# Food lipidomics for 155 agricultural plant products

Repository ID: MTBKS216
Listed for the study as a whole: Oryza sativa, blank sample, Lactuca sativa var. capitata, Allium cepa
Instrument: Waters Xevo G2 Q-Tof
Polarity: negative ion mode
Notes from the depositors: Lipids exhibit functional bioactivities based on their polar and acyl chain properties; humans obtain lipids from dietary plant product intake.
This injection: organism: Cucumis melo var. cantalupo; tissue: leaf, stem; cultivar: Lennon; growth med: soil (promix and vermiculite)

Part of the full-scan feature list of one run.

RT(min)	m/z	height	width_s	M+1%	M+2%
10.01	199.8015	3.6e2	2	-	-
10.01	123.0567	1.9e2	5	-	-
10.02	197.8075	6.1e2	4	-	-
10.02	187.9414	2.8e2	2	-	-
10.02	939.5384	2.2e2	2	-	-
10.03	124.0513	3.0e2	2	-	-
10.03	243.9005	2.6e2	2	-	-
10.04	221.8424	2.9e2	7	-	-
10.05	937.5378	4.0e2	5	-	-
10.05	672.4707	3.7e2	3	-	-
10.05	324.7110	2.4e2	2	-	-
10.05	199.8059	3.6e2	3	-	-
10.06	197.8100	6.2e2	3	-	-
10.06	142.8819	4.0e2	5	-	-
10.06	146.9648	6.2e2	2	-	-
10.06	694.4450	3.4e2	2	-	-
10.07	320.7219	3.1e2	2	-	-
10.07	255.8221	2.7e2	1	-	-
10.09	756.4576	2.8e2	4	-	-
10.09	106.0405	2.2e2	3	-	-
10.09	694.4542	4.8e2	3	-	-
10.09	127.0546	1.9e2	4	-	-
10.09	106.0375	1.9e2	2	-	-
10.10	670.4593	4.4e2	3	-	-
10.10	123.0563	3.0e2	2	-	-
10.10	124.0525	2.7e2	4	-	-
10.11	197.8071	7.1e2	7	-	-
10.11	219.8457	5.3e2	4	-	-
10.11	195.8124	4.4e2	3	-	-
10.11	672.4670	3.6e2	2	-	-
10.11	732.4502	3.5e2	5	-	-
10.11	101.9348	2.6e2	2	-	-
10.12	299.2015	5.1e2	3	-	-
10.12	144.8803	3.6e2	3	-	-
10.12	257.8186	2.0e2	3	-	-
10.12	162.8949	2.5e2	2	-	-
10.13	107.0245	3.5e2	2	-	-
10.13	187.9385	2.9e2	1	-	-
10.13	134.0371	2.7e2	5	-	-
10.14	697.4806	3.2e2	4	-	-
10.14	951.5227	3.0e2	3	-	-
10.14	125.0355	2.0e2	2	-	-
10.15	177.8579	3.6e2	2	-	-
10.15	756.4566	3.1e2	2	-	-
10.15	123.0533	2.6e2	4	-	-
10.15	318.7204	2.7e2	1	-	-
10.16	122.0363	5.5e2	1	-	-
10.16	938.5353	4.1e2	3	55	-
10.16	937.5396	3.6e2	2	-	-
10.16	320.7111	2.5e2	2	-	-
10.16	144.8795	3.1e2	2	-	-
10.16	694.4708	2.7e2	2	-	-
10.17	146.9667	3.8e2	4	-	-
10.18	670.4498	6.6e2	3	-	-
10.18	322.7172	4.8e2	3	-	-
10.18	669.4623	7.2e2	3	-	-
10.18	146.9628	4.9e2	2	-	-
10.19	937.5248	6.0e2	2	-	-
10.19	159.8908	2.5e2	2	-	-
10.20	670.4599	2.9e2	2	-	-
10.20	148.0526	2.1e2	3	-	-
10.21	320.7167	3.8e2	3	-	-
10.21	159.9753	2.1e2	2	-	-
10.21	219.8438	4.0e2	2	-	-
10.22	101.9340	2.5e2	2	-	-
10.22	693.4526	5.7e2	4	60	-
10.22	195.8122	5.2e2	5	-	-
10.22	344.1962	2.3e2	2	-	-
10.23	691.4438	5.1e2	2	-	-
10.23	732.4431	2.2e2	3	-	-
10.24	951.5099	2.7e2	2	-	-
10.25	756.4481	2.5e2	5	-	-
10.25	1030.8746	2.2e2	3	-	-
10.25	180.8585	3.2e2	2	-	-
10.26	219.8476	3.6e2	6	-	-
10.26	139.0036	2.7e2	5	-	-
10.26	430.6363	3.0e2	1	-	-
10.26	732.4555	2.6e2	3	-	-
10.27	106.0405	2.1e2	2	-	-
10.27	101.9334	2.0e2	3	-	-
10.27	694.4589	3.2e2	3	-	-
10.28	671.4612	6.2e2	2	-	-
10.28	319.2300	2.1e2	2	-	-
10.28	123.0581	2.4e2	4	-	-
10.29	197.8054	7.1e2	3	-	-
10.29	299.2023	5.7e2	6	26	-
10.29	195.8094	6.0e2	3	-	-
10.29	146.9658	3.7e2	2	-	-
10.29	221.8441	2.4e2	2	-	-
10.30	670.4521	7.1e2	5	-	-
10.30	693.4510	6.0e2	11	-	-
10.30	754.4297	3.7e2	3	-	-
10.30	124.0512	3.0e2	1	-	-
10.30	134.0339	2.8e2	3	-	-
10.30	136.0513	2.5e2	1	-	-
10.31	697.4815	2.4e2	1	-	-
10.31	159.9743	2.3e2	3	-	-
10.31	322.7150	3.9e2	2	-	-
10.32	150.0666	2.9e2	2	-	-
10.32	182.8379	2.1e2	1	-	-
10.32	732.4471	2.0e2	2	-	-
10.32	320.7096	2.5e2	2	-	-
10.32	694.4605	2.6e2	2	-	-
10.32	485.2882	2.5e2	2	-	-
10.33	146.9612	2.9e2	2	-	-
10.33	735.4591	2.1e2	2	-	-
10.34	127.0474	2.0e2	6	-	-
10.34	691.4362	5.7e2	4	44	-
10.34	938.5367	5.2e2	4	-	-
10.34	139.0068	2.0e2	2	-	-
10.36	125.0356	2.7e2	3	-	-
10.37	219.8455	3.5e2	2	-	-
10.37	734.4570	3.2e2	2	-	-
10.37	255.8246	3.0e2	2	-	-
10.37	672.4712	4.7e2	1	-	-
10.37	146.9645	4.6e2	3	-	-
10.37	142.8826	3.7e2	4	-	-
10.37	320.7157	3.1e2	4	-	-
10.38	937.5392	3.8e2	6	-	-
10.38	159.9752	2.0e2	4	-	-
10.38	148.0529	2.0e2	2	-	-
10.38	124.0548	2.0e2	6	-	-
10.38	695.4694	5.0e2	5	-	-
10.39	197.8082	7.0e2	3	-	-
10.39	199.8019	3.0e2	3	-	-
10.40	139.0067	2.6e2	3	-	-
10.40	324.7179	2.5e2	2	-	-
10.41	732.4542	2.7e2	5	-	-
10.42	146.9691	4.0e2	2	-	-
10.42	195.8098	5.5e2	2	-	-
10.42	181.9344	3.6e2	2	-	-
10.42	130.0390	2.2e2	1	-	-
10.43	123.0567	3.8e2	3	-	-
10.43	137.0362	3.1e2	1	-	-
10.43	157.9305	2.5e2	2	-	-
10.43	755.4317	1.9e2	6	-	-
10.44	951.5081	3.6e2	2	-	-
10.44	299.2029	6.1e2	4	-	-
10.44	195.8134	6.1e2	2	-	-
10.45	123.0575	5.4e2	2	-	-
10.45	937.5387	3.0e2	2	-	-
10.45	199.8076	3.0e2	2	-	-
10.46	136.0519	3.2e2	2	-	-
10.46	124.0502	1.9e2	5	-	-
10.46	221.8421	2.3e2	4	-	-
10.47	324.7126	3.4e2	2	-	-
10.47	134.0347	2.4e2	2	-	-
10.47	243.8968	2.3e2	2	-	-
10.47	322.7153	3.4e2	1	-	-
10.47	733.4586	1.9e2	1	-	-
10.48	195.8097	6.6e2	2	-	-
10.48	693.4444	6.5e2	2	-	-
10.48	952.5028	2.4e2	3	-	-
10.48	137.0311	3.0e2	2	-	-
10.49	670.4430	3.7e2	5	-	-
10.49	162.8375	2.0e2	3	-	-
10.49	939.5514	1.9e2	2	-	-
10.50	219.8435	3.3e2	3	-	-
10.50	754.4343	3.0e2	3	-	-
10.50	159.9759	2.3e2	3	-	-
10.51	219.8481	2.7e2	3	-	-
10.51	694.4462	2.7e2	1	-	-
10.51	951.5286	2.3e2	3	-	-
10.51	146.9661	4.1e2	3	-	-
10.51	142.8849	3.4e2	3	-	-
10.51	106.0448	2.8e2	1	-	-
10.52	320.7162	5.1e2	1	-	-
10.53	670.4629	3.6e2	3	-	-
10.53	243.9030	3.3e2	2	-	-
10.53	123.0559	2.5e2	6	-	-
10.53	937.5356	2.8e2	2	-	-
10.54	138.0184	1.9e2	2	-	-
10.54	187.9435	3.1e2	2	-	-
10.54	106.0398	3.0e2	4	-	-
10.54	939.5587	2.1e2	1	-	-
10.54	696.4627	2.1e2	2	-	-
10.55	693.4509	6.8e2	6	-	-
10.55	322.7161	4.0e2	3	-	-
10.55	672.4715	2.7e2	2	-	-
10.55	160.8948	2.0e2	2	-	-
10.55	951.5047	2.8e2	1	-	-
10.56	695.4604	5.0e2	2	-	-
10.56	485.2851	2.2e2	2	-	-
10.56	697.4820	2.9e2	3	-	-
10.56	694.4520	2.7e2	3	-	-
10.56	692.4334	2.3e2	2	-	-
10.56	696.4750	2.0e2	3	-	-
10.57	299.1971	6.4e2	2	-	-
10.57	320.7108	5.1e2	2	-	-
10.57	195.8110	6.0e2	3	-	-
10.57	197.8053	5.8e2	2	-	-
10.58	937.5435	4.4e2	2	-	-
10.58	148.0504	3.6e2	2	-	-
10.58	123.0515	2.0e2	3	-	-
10.58	320.7190	3.8e2	3	-	-
10.58	199.8045	2.1e2	2	-	-
10.58	939.5356	2.1e2	2	-	-
10.59	134.8931	3.1e2	2	-	-
10.60	695.4738	5.3e2	3	-	-
10.60	257.8199	2.0e2	3	-	-
10.61	951.5193	2.1e2	3	-	-
10.61	754.4144	4.3e2	1	-	-
10.61	221.8482	3.4e2	2	-	-
10.61	199.8060	2.6e2	4	-	-
10.61	938.5354	2.2e2	2	-	-
10.62	219.8425	5.2e2	2	-	-
10.62	692.4515	3.8e2	2	-	-
10.62	672.4745	3.4e2	4	-	-
10.62	162.8918	2.4e2	4	-	-
10.62	142.8835	3.3e2	3	-	-
10.62	216.8804	1.9e2	3	-	-
10.63	670.4398	3.5e2	2	-	-
10.63	195.8124	5.1e2	2	-	-
10.63	221.8406	2.3e2	4	-	-
10.64	671.4612	5.6e2	4	-	-
10.64	695.4649	2.5e2	2	-	-
10.64	146.9643	5.0e2	2	-	-
10.65	937.5289	4.0e2	4	-	-
10.65	137.0337	3.6e2	2	-	-
10.65	732.4382	1.9e2	2	-	-
10.66	197.8079	6.5e2	4	-	-
10.66	670.4658	3.5e2	3	-	-
10.66	134.0339	2.4e2	5	-	-
10.67	320.7150	4.8e2	2	-	-
10.67	672.4593	3.4e2	2	-	-
10.67	671.4723	5.9e2	3	-	-
10.67	691.4287	5.8e2	2	-	-
10.67	754.4290	2.1e2	1	-	-
10.68	195.8104	7.2e2	2	-	-
10.68	219.8482	2.8e2	2	-	-
10.68	109.0338	2.5e2	1	-	-
10.68	159.9791	2.3e2	2	-	-
10.68	101.9363	2.2e2	3	-	-
10.69	146.8802	1.9e2	3	-	-
10.69	691.4429	4.8e2	1	-	-
10.69	201.9555	2.0e2	2	-	-
10.69	320.7181	3.4e2	3	-	-
10.70	142.8836	5.0e2	2	-	-
10.70	670.4493	4.8e2	2	-	-
10.70	134.0388	3.3e2	1	-	-
10.70	697.4852	2.3e2	2	-	-
10.70	319.2269	2.3e2	3	-	-
10.70	144.8828	5.1e2	4	-	-
10.70	182.8618	4.2e2	2	-	-
10.71	692.4446	2.1e2	3	-	-
10.71	672.4746	2.7e2	2	-	-
10.71	124.0499	2.3e2	2	-	-
10.71	732.4447	1.9e2	2	-	-
10.72	937.5304	4.6e2	2	-	-
10.72	694.4518	3.8e2	5	-	-
10.73	670.4605	3.1e2	2	-	-
10.73	137.0070	2.6e2	2	-	-
10.73	146.9654	4.5e2	4	-	-
10.73	162.8929	3.1e2	1	-	-
10.73	134.8922	2.2e2	2	-	-
10.74	195.8119	4.2e2	1	-	-
10.74	299.2024	5.9e2	3	-	-
10.74	144.8802	5.0e2	4	-	-
10.74	255.8239	3.1e2	2	-	-
10.74	148.0520	3.0e2	2	-	-
10.74	142.8830	4.9e2	2	-	-
10.74	164.8370	2.2e2	1	-	-
10.75	120.0600	2.4e2	2	-	-
10.76	693.4542	5.8e2	2	-	-
10.76	199.8068	3.4e2	4	-	-
10.77	672.4685	2.9e2	5	-	-
10.78	142.8782	2.3e2	1	-	-
10.78	123.0560	2.1e2	3	-	-
10.79	159.8930	2.3e2	2	-	-
10.79	754.4238	2.2e2	3	-	-
10.79	320.7189	3.8e2	2	-	-
10.79	106.0391	5.4e2	2	-	-
10.79	144.8810	4.9e2	2	-	-
10.79	937.5251	4.0e2	6	-	-
10.81	101.9321	2.9e2	2	-	-
10.81	123.0598	2.2e2	2	-	-
10.82	159.9757	2.3e2	4	-	-
10.82	300.2027	2.0e2	2	-	-
10.83	185.9127	1.9e2	2	-	-
10.83	139.0077	1.9e2	4	-	-
10.83	221.8391	2.8e2	4	-	-
10.83	756.4485	2.3e2	5	-	-
10.83	243.9039	2.3e2	2	-	-
10.84	691.4297	3.5e2	2	-	-
10.84	138.0160	2.8e2	2	-	-
10.84	754.4262	2.5e2	2	-	-
10.85	199.8037	4.8e2	5	-	-
10.85	672.4762	2.6e2	3	-	-
10.85	732.4463	4.7e2	2	-	-
10.85	322.7215	3.6e2	5	-	-
10.86	938.5337	2.8e2	1	-	-
10.86	255.8199	1.9e2	2	-	-
10.86	691.4391	5.0e2	6	-	-
10.87	142.8822	4.9e2	2	-	-
10.88	123.0577	3.0e2	1	-	-
10.88	320.7181	2.9e2	3	-	-
10.88	119.9488	2.2e2	2	-	-
10.89	322.7127	3.8e2	2	-	-
10.89	938.5525	2.1e2	3	-	-
10.89	255.8262	2.1e2	3	-	-
10.90	672.4653	2.8e2	2	-	-
10.90	754.4242	3.8e2	2	-	-
10.91	695.4629	4.6e2	4	-	-
10.91	322.7176	2.8e2	3	-	-
10.91	148.0492	5.3e2	2	-	-
10.92	670.4592	3.6e2	6	-	-
10.93	199.8074	6.5e2	2	-	-
10.93	691.4336	3.5e2	3	-	-
10.93	180.8585	2.1e2	4	-	-
10.93	219.8470	4.6e2	2	-	-
10.93	691.4418	2.5e2	3	-	-
10.93	121.0426	1.9e2	1	-	-
10.93	162.8422	2.2e2	2	-	-
10.94	219.8424	3.3e2	1	-	-
10.94	954.5351	2.0e2	2	-	-
10.94	101.9358	5.2e2	1	-	-
10.94	672.4711	2.5e2	3	-	-
10.95	139.0512	2.0e2	3	-	-
10.95	146.9633	4.2e2	2	-	-
10.95	952.5223	3.5e2	2	-	-
10.96	221.8441	3.9e2	4	-	-
10.96	136.0518	2.7e2	3	-	-
10.96	694.4565	2.2e2	4	-	-
10.97	754.4387	2.0e2	2	-	-
10.97	123.0588	1.9e2	2	-	-
10.98	695.4679	3.8e2	3	-	-
10.98	107.0250	2.0e2	2	-	-
10.98	322.7163	4.3e2	3	-	-
10.98	144.8789	3.2e2	1	-	-
10.98	937.5422	2.7e2	6	-	-
10.98	322.7114	5.7e2	3	-	-
10.98	144.8832	4.4e2	2	-	-
10.99	938.5460	2.9e2	3	-	-
10.99	951.5218	2.5e2	1	72	-
10.99	148.0490	2.0e2	2	-	-
11.00	691.4338	2.5e2	2	-	-
11.00	195.8105	5.2e2	4	-	-
11.00	199.8082	2.7e2	4	-	-
11.01	734.4558	2.3e2	3	-	-
11.01	134.0360	2.0e2	2	-	-
11.02	106.0375	2.0e2	2	-	-
11.02	671.4670	6.7e2	10	47	-
11.02	159.9778	2.0e2	2	-	-
11.03	939.5384	2.4e2	2	-	-
11.03	670.4643	3.5e2	2	-	-
11.03	179.8614	2.8e2	2	-	-
11.04	157.9301	2.1e2	2	-	-
11.04	937.5360	3.9e2	4	-	-
11.04	732.4394	2.3e2	2	-	-
11.05	221.8457	3.1e2	3	-	-
11.05	695.4696	4.1e2	7	-	-
11.05	142.8837	3.4e2	3	-	-
11.05	144.8838	2.0e2	2	-	-
11.05	146.9677	5.3e2	7	-	-
11.05	123.0553	3.7e2	4	-	-
11.07	106.0396	3.0e2	3	-	-
11.07	124.0515	2.3e2	6	-	-
11.07	138.0222	2.3e2	2	-	-
11.08	693.4482	6.9e2	9	-	-
11.08	243.8996	2.7e2	1	-	-
11.08	697.4784	2.5e2	3	-	-
11.08	107.0237	2.4e2	2	-	-
11.08	939.5398	4.4e2	2	-	-
11.09	691.4338	5.4e2	5	-	-
11.09	672.4715	5.1e2	1	-	-
11.09	199.8041	2.7e2	1	-	-
11.10	161.0373	3.9e2	1	-	-
11.10	732.4319	2.8e2	2	-	-
11.11	219.8446	2.4e2	2	-	-
11.11	697.4845	2.5e2	3	-	-
11.11	139.0061	2.3e2	2	-	-
11.12	322.7085	5.2e2	3	-	-
11.13	672.4518	5.2e2	1	-	-
11.13	670.4553	4.0e2	2	-	-
11.13	134.0322	1.9e2	2	-	-
11.13	180.8396	7.4e2	4	-	-
11.13	732.4536	3.4e2	3	34	-
11.13	139.0497	2.7e2	2	-	-
11.13	243.9586	2.2e2	2	-	-
11.14	197.8084	5.6e2	3	-	-
11.14	195.8112	4.6e2	8	-	-
11.14	101.9325	3.5e2	3	-	-
11.14	938.5280	2.2e2	4	-	-
11.15	669.4515	7.3e2	4	-	-
11.15	144.8813	3.6e2	8	-	-
11.16	219.8448	2.8e2	3	-	-
11.16	159.9766	2.6e2	3	-	-
11.17	199.8085	2.5e2	2	-	-
11.17	162.8417	2.1e2	4	-	-
11.17	937.5317	3.0e2	1	-	-
11.17	672.4642	2.4e2	2	-	-
11.18	691.4413	3.6e2	4	63	-
11.18	136.0529	2.3e2	6	-	-
11.18	694.4518	3.2e2	3	-	-
11.19	692.4282	3.5e2	3	-	-
11.19	148.0490	2.3e2	1	-	-
11.19	670.4440	3.9e2	3	-	-
11.19	146.9653	3.6e2	5	-	-
11.19	199.8036	2.8e2	5	-	-
11.20	320.7114	3.8e2	2	-	-
